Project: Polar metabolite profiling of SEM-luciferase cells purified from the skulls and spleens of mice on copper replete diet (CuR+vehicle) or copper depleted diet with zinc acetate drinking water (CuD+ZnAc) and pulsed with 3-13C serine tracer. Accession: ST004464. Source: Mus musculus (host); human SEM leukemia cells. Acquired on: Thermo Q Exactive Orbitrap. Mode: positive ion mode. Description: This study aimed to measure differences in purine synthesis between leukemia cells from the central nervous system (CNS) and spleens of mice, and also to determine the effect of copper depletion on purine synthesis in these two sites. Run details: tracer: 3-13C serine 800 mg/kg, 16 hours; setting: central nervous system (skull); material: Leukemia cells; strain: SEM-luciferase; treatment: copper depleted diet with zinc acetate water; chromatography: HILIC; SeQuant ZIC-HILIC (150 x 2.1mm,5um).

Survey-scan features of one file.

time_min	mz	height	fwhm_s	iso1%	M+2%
3.89	428.223	1.9e5	11	-	-
3.89	345.215	1.8e5	9	-	-
3.89	140.079	1.6e5	24	-	-
3.89	105.069	1.3e5	10	-	-
3.91	791.935	1.9e5	7	-	-
3.91	121.064	1.6e5	24	-	-
3.91	217.068	1.5e5	24	-	-
3.91	178.158	1.3e5	11	-	-
3.93	417.985	2.5e5	79	-	-
3.93	295.142	1.7e5	45	-	-
3.93	196.096	1.7e5	15	-	-
3.93	166.028	1.6e5	29	-	-
3.93	104.057	1.4e5	23	-	-
3.93	421.312	1.4e5	20	-	-
3.93	355.323	1.4e5	20	-	-
3.93	117.102	1.3e5	30	-	-
3.93	109.101	1.3e5	17	-	-
3.95	156.065	1.8e5	42	-	-
3.95	219.054	1.7e5	42	-	-
3.95	413.755	1.7e5	41	-	-
3.95	445.151	1.3e5	8	-	-
3.95	156.138	1.2e5	15	-	-
3.95	502.213	1.1e5	9	-	-
3.95	315.040	1.1e5	9	-	-
3.95	780.558	1.1e5	9	-	-
3.97	262.157	9.2e5	23	-	-
3.97	97.076	3.8e5	8	-	-
3.97	413.946	2.9e5	73	-	-
3.97	166.097	2.3e5	17	-	-
3.99	380.945	2.0e5	36	-	-
3.99	179.063	1.7e5	46	-	-
3.99	166.144	1.5e5	9	-	-
3.99	142.122	1.1e5	24	-	-
3.99	302.221	9.9e4	8	-	-
4.02	310.298	3.0e5	61	-	-
4.02	267.076	1.6e5	31	-	-
4.02	178.085	1.4e5	15	-	-
4.02	288.207	1.4e5	10	-	-
4.02	376.240	1.3e5	8	-	-
4.02	537.157	1.2e5	11	-	-
